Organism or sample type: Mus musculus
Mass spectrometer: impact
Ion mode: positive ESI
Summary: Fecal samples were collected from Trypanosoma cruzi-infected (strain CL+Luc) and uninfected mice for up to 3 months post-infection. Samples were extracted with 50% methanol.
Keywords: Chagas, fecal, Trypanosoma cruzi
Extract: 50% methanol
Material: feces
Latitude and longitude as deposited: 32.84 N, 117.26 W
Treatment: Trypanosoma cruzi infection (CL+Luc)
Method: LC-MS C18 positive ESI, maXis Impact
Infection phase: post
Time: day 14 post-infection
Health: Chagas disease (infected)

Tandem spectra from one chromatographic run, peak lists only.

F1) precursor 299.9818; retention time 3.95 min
86.994 / 2;
177.015 / 45;
178.019 / 5;
179.010 / 3;
189.967 / 19;
193.977 / 33;
194.979 / 4;
195.974 / 3;
196.009 / 6;
203.032 / 6;
207.977 / 38;
208.981 / 3;
225.988 / 73;
226.991 / 7;
227.984 / 3;
235.002 / 98;
236.006 / 18;
236.999 / 8;
243.998 / 100;
245.001 / 8;
245.996 / 4;
262.008 / 6;
281.009 / 28;
282.011 / 3;
283.006 / 3;
283.976 / 5;
292.973 / 3

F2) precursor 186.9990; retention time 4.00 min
97.974 / 25;
173.000 / 78;
174.982 / 23;
176.011 / 26;
177.016 / 100

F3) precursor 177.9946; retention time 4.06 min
56.970 / 63;
81.037 / 46;
97.015 / 46;
125.011 / 52;
149.024 / 49;
151.020 / 49;
163.999 / 95;
164.020 / 100;
173.002 / 74;
174.988 / 85;
176.011 / 74

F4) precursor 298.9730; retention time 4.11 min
147.120 / 4;
177.014 / 30;
181.976 / 22;
182.978 / 5;
189.016 / 47;
189.967 / 18;
190.019 / 6;
191.022 / 4;
193.976 / 28;
196.010 / 4;
203.032 / 4;
207.978 / 35;
225.987 / 81;
226.989 / 5;
232.988 / 23;
233.989 / 6;
235.002 / 47;
236.006 / 7;
243.998 / 96;
245.001 / 8;
245.995 / 7;
260.980 / 13;
262.008 / 9;
278.992 / 100;
279.992 / 12;
281.004 / 15;
283.973 / 4;
290.961 / 4

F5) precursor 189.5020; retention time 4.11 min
96.006 / 17;
115.059 / 27;
116.053 / 22;
134.009 / 17;
150.002 / 27;
154.990 / 27;
161.020 / 22;
162.004 / 40;
162.055 / 19;
163.997 / 62;
164.021 / 39;
173.003 / 94;
176.007 / 41;
177.015 / 50;
181.976 / 100

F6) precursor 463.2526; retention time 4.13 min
86.101 / 5;
104.058 / 3;
110.074 / 18;
120.084 / 8;
125.100 / 4;
133.035 / 8;
136.081 / 3;
137.064 / 6;
147.120 / 4;
149.099 / 3;
150.063 / 13;
156.081 / 17;
157.138 / 4;
180.105 / 4;
188.070 / 4;
192.105 / 7;
278.987 / 3;
281.003 / 4;
285.163 / 7;
333.190 / 3;
343.168 / 6;
344.177 / 22;
391.232 / 74;
392.234 / 14;
420.280 / 4;
461.253 / 4;
461.292 / 3;
463.253 / 100

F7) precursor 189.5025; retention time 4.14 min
91.057 / 27;
105.075 / 29;
107.075 / 29;
116.054 / 39;
125.008 / 36;
144.049 / 36;
147.982 / 28;
162.005 / 27;
163.999 / 54;
173.001 / 67;
174.027 / 57;
176.005 / 41;
177.016 / 100;
181.977 / 93;
184.037 / 43;
185.991 / 35

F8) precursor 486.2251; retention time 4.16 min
70.070 / 15;
86.100 / 49;
110.075 / 15;
116.074 / 23;
120.085 / 40;
138.094 / 27;
156.080 / 13;
159.096 / 7;
166.091 / 8;
168.069 / 39;
182.085 / 20;
199.183 / 14;
229.159 / 15;
233.168 / 67;
234.171 / 7;
261.163 / 32;
263.142 / 100;
271.108 / 8;
289.121 / 10;
304.122 / 15;
345.146 / 66;
346.152 / 18;
349.140 / 48;
350.146 / 16;
420.285 / 7;
438.302 / 10;
466.296 / 9;
484.302 / 78

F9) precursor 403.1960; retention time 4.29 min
133.106 / 3;
147.120 / 3;
149.137 / 2;
171.119 / 2;
213.162 / 2;
273.138 / 2;
273.171 / 10;
274.173 / 2;
331.176 / 100;
332.179 / 19;
345.193 / 11;
346.191 / 4;
357.184 / 2;
403.195 / 75

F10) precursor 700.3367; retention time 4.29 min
180.106 / 3;
271.144 / 3;
281.009 / 3;
301.159 / 11;
303.173 / 6;
378.150 / 3;
408.162 / 6;
410.177 / 4;
450.171 / 100;
451.176 / 63;
452.179 / 15;
453.179 / 4;
536.237 / 7;
537.235 / 3;
557.240 / 3;
573.237 / 21;
574.243 / 20;
575.252 / 27;
576.261 / 20;
577.266 / 11;
578.267 / 3;
638.178 / 4;
656.187 / 17;
657.187 / 4;
658.186 / 3;
697.314 / 3;
698.322 / 66;
700.338 / 64

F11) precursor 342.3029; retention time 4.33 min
86.099 / 2;
93.074 / 2;
107.090 / 4;
133.107 / 2;
135.084 / 2;
147.120 / 2;
159.120 / 3;
161.058 / 2;
170.158 / 5;
171.121 / 3;
177.057 / 2;
188.167 / 10;
200.205 / 11;
273.172 / 12;
274.173 / 2;
279.078 / 2;
342.303 / 100

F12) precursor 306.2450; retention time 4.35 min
91.059 / 94;
92.062 / 8;
95.090 / 4;
119.089 / 5;
126.096 / 5;
133.104 / 4;
135.118 / 4;
147.122 / 5;
159.122 / 5;
161.130 / 7;
180.104 / 7;
185.129 / 4;
206.087 / 7;
214.183 / 100;
215.188 / 8;
263.084 / 11;
277.139 / 4;
304.262 / 8;
306.245 / 62

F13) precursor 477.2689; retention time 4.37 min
126.026 / 3;
147.120 / 2;
162.116 / 2;
187.148 / 2;
199.152 / 3;
213.165 / 2;
223.153 / 2;
229.080 / 2;
247.090 / 3;
271.121 / 2;
281.005 / 3;
333.176 / 2;
337.254 / 2;
347.209 / 3;
351.186 / 11;
352.192 / 5;
353.196 / 2;
369.199 / 6;
370.197 / 2;
387.208 / 3;
405.248 / 82;
406.253 / 13;
407.256 / 3;
433.155 / 3;
451.168 / 4;
462.264 / 4;
475.282 / 2;
477.269 / 100

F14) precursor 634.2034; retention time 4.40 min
343.166 / 2;
345.146 / 7;
500.216 / 3;
506.196 / 2;
518.227 / 5;
522.249 / 3;
534.222 / 5;
536.237 / 100;
537.241 / 35;
538.240 / 8;
540.229 / 2;
554.249 / 12;
555.250 / 4;
583.759 / 4;
584.260 / 2;
631.280 / 2

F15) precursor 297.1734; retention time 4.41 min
85.034 / 13;
96.084 / 12;
107.093 / 9;
110.064 / 37;
120.084 / 10;
121.105 / 9;
124.080 / 84;
125.085 / 34;
126.095 / 22;
136.078 / 37;
147.121 / 10;
161.055 / 16;
164.074 / 33;
165.079 / 9;
181.985 / 10;
211.127 / 63;
212.109 / 9;
212.134 / 22;
225.142 / 23;
235.003 / 11;
236.148 / 10;
269.132 / 17;
270.139 / 27;
271.148 / 27;
283.146 / 23;
285.117 / 9;
285.162 / 100;
286.166 / 29

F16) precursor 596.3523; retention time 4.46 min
126.026 / 2;
319.245 / 2;
337.255 / 7;
338.258 / 2;
343.168 / 47;
344.175 / 100;
345.178 / 37;
346.181 / 5;
462.269 / 13;
463.273 / 5;
468.251 / 20;
469.256 / 19;
470.265 / 23;
471.269 / 6;
593.334 / 34;
594.337 / 17;
596.353 / 5

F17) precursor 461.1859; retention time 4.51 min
105.074 / 8;
116.073 / 12;
120.086 / 12;
126.026 / 8;
130.057 / 8;
136.061 / 10;
137.064 / 17;
148.064 / 13;
152.060 / 12;
161.135 / 8;
175.156 / 8;
208.065 / 7;
227.146 / 8;
286.183 / 11;
304.192 / 11;
307.101 / 8;
319.247 / 8;
328.107 / 9;
332.116 / 9;
364.145 / 14;
372.157 / 12;
373.156 / 19;
384.150 / 9;
393.156 / 10;
459.193 / 8;
459.243 / 13;
459.288 / 9;
461.187 / 100

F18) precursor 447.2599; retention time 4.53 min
95.089 / 4;
110.076 / 6;
119.090 / 3;
121.106 / 2;
124.080 / 9;
133.104 / 3;
134.032 / 5;
136.067 / 3;
137.063 / 5;
140.111 / 5;
145.107 / 3;
156.081 / 3;
157.106 / 2;
159.121 / 3;
185.138 / 2;
211.153 / 2;
247.088 / 2;
253.198 / 8;
271.208 / 4;
317.198 / 2;
351.186 / 5;
369.197 / 4;
375.237 / 95;
376.240 / 21;
395.299 / 3;
404.287 / 2;
445.258 / 5;
447.260 / 100

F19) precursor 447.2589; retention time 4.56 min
109.106 / 2;
110.075 / 4;
121.104 / 2;
124.079 / 5;
134.031 / 4;
136.067 / 3;
137.064 / 2;
140.110 / 6;
145.103 / 3;
147.120 / 2;
156.081 / 4;
253.197 / 4;
271.208 / 4;
287.206 / 2;
351.190 / 6;
369.200 / 4;
375.238 / 98;
376.241 / 21;
445.259 / 5;
447.259 / 100

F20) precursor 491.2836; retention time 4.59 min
86.100 / 4;
120.083 / 5;
126.026 / 4;
130.070 / 4;
145.105 / 3;
209.136 / 3;
215.146 / 3;
229.081 / 4;
233.167 / 9;
247.088 / 4;
259.088 / 3;
261.162 / 5;
312.203 / 4;
330.210 / 3;
333.176 / 3;
351.187 / 18;
352.189 / 4;
361.220 / 3;
367.131 / 4;
369.196 / 20;
370.199 / 4;
387.210 / 8;
419.264 / 70;
420.267 / 16;
472.343 / 4;
489.277 / 4;
489.321 / 14;
491.283 / 100

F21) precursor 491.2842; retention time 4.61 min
86.101 / 4;
116.075 / 3;
120.084 / 3;
126.026 / 2;
159.121 / 2;
209.138 / 2;
233.168 / 3;
247.088 / 2;
261.162 / 2;
333.180 / 2;
349.167 / 2;
351.188 / 7;
367.129 / 3;
367.180 / 2;
369.195 / 7;
370.198 / 2;
387.208 / 4;
419.265 / 79;
420.266 / 18;
421.270 / 5;
465.256 / 2;
472.346 / 2;
489.321 / 8;
491.284 / 100

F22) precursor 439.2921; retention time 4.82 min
85.032 / 42;
86.038 / 5;
103.079 / 7;
107.091 / 4;
123.048 / 100;
124.050 / 7;
131.075 / 41;
135.122 / 5;
137.063 / 14;
144.049 / 13;
144.104 / 13;
145.109 / 7;
149.064 / 8;
151.078 / 4;
163.079 / 13;
231.115 / 4;
249.189 / 23;
250.194 / 5;
277.183 / 86;
278.185 / 12;
295.195 / 8;
361.206 / 5;
379.215 / 19;
380.220 / 7;
382.319 / 5;
400.330 / 5;
437.251 / 5;
439.293 / 32

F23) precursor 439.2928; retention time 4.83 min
85.034 / 74;
103.080 / 22;
117.094 / 7;
123.049 / 100;
124.051 / 11;
131.075 / 64;
133.103 / 8;
137.064 / 65;
138.067 / 6;
144.047 / 21;
144.107 / 16;
145.105 / 6;
147.121 / 6;
151.080 / 12;
159.122 / 9;
163.079 / 14;
177.097 / 8;
249.189 / 32;
250.150 / 6;
250.193 / 6;
267.174 / 8;
277.183 / 97;
278.187 / 23;
308.070 / 18;
351.091 / 15;
379.213 / 32;
382.324 / 8;
439.290 / 30

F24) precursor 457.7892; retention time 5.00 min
107.088 / 6;
121.105 / 5;
133.104 / 6;
135.121 / 7;
145.105 / 6;
147.120 / 7;
149.099 / 15;
159.119 / 13;
161.138 / 8;
173.136 / 5;
213.170 / 5;
351.189 / 5;
355.268 / 24;
356.267 / 7;
387.237 / 6;
389.254 / 100;
390.259 / 10;
402.271 / 5;
413.259 / 5;
427.197 / 7;
429.233 / 12;
431.266 / 16;
445.203 / 9;
447.205 / 6;
447.243 / 17;
448.250 / 7;
449.275 / 8;
455.258 / 6

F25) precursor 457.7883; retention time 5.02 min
81.076 / 8;
105.075 / 10;
107.089 / 7;
121.103 / 11;
133.106 / 9;
135.122 / 9;
137.100 / 7;
147.120 / 9;
149.100 / 28;
149.136 / 8;
159.120 / 22;
161.137 / 10;
175.116 / 7;
195.140 / 7;
355.267 / 28;
356.270 / 12;
389.253 / 100;
390.258 / 8;
409.185 / 7;
413.255 / 9;
427.192 / 9;
429.232 / 13;
431.265 / 24;
445.204 / 12;
447.244 / 30;
448.247 / 10;
449.276 / 10;
455.237 / 8

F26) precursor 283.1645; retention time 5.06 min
81.074 / 8;
93.073 / 7;
95.090 / 11;
105.074 / 11;
107.090 / 8;
119.089 / 9;
121.105 / 8;
133.105 / 13;
145.105 / 13;
147.120 / 12;
159.121 / 19;
161.136 / 11;
187.108 / 13;
191.110 / 9;
193.042 / 8;
196.102 / 9;
196.112 / 10;
197.113 / 13;
200.118 / 14;
203.104 / 8;
206.118 / 39;
215.123 / 56;
224.128 / 100;
233.133 / 30;
235.001 / 21;
251.099 / 7;
269.109 / 11;
271.124 / 12

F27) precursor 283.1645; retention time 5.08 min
81.074 / 9;
95.090 / 9;
105.074 / 13;
107.090 / 10;
119.089 / 9;
131.089 / 11;
133.105 / 12;
143.089 / 10;
145.105 / 11;
147.121 / 10;
157.104 / 9;
159.121 / 19;
161.137 / 15;
177.015 / 13;
187.110 / 13;
191.109 / 8;
193.044 / 11;
196.114 / 18;
197.112 / 11;
200.117 / 12;
203.064 / 12;
206.118 / 44;
215.123 / 70;
224.128 / 100;
233.135 / 31;
235.003 / 31;
269.109 / 10;
271.124 / 9

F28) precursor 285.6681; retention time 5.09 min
93.075 / 7;
95.090 / 9;
105.074 / 12;
107.090 / 7;
119.089 / 9;
131.089 / 8;
133.105 / 9;
145.106 / 10;
147.121 / 11;
150.066 / 7;
159.120 / 18;
161.137 / 11;
178.103 / 9;
187.110 / 14;
190.097 / 8;
191.111 / 10;
196.098 / 8;
196.116 / 13;
197.112 / 12;
200.117 / 14;
203.062 / 7;
206.119 / 41;
215.123 / 74;
224.129 / 100;
233.133 / 33;
242.139 / 8;
269.108 / 13;
271.124 / 11

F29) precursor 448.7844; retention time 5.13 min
95.090 / 4;
121.106 / 5;
133.105 / 5;
135.121 / 5;
145.105 / 5;
147.121 / 5;
159.120 / 14;
161.135 / 6;
173.135 / 5;
195.143 / 4;
199.150 / 3;
253.197 / 3;
337.253 / 5;
353.252 / 3;
355.266 / 25;
356.270 / 7;
373.277 / 5;
410.262 / 4;
410.763 / 3;
411.222 / 7;
427.217 / 4;
429.232 / 24;
430.238 / 8;
437.272 / 3;
445.228 / 10;
446.281 / 7;
446.781 / 4;
447.243 / 100

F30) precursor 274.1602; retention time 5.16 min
95.090 / 25;
105.075 / 21;
107.090 / 17;
119.090 / 24;
121.104 / 16;
131.090 / 12;
133.105 / 15;
145.105 / 26;
147.120 / 16;
157.106 / 13;
159.121 / 25;
161.135 / 15;
170.083 / 15;
178.084 / 13;
187.108 / 14;
196.097 / 15;
197.112 / 13;
199.105 / 13;
200.117 / 16;
203.061 / 12;
203.104 / 12;
205.122 / 13;
206.118 / 45;
215.123 / 78;
224.129 / 100;
233.132 / 32;
251.099 / 14;
271.125 / 16
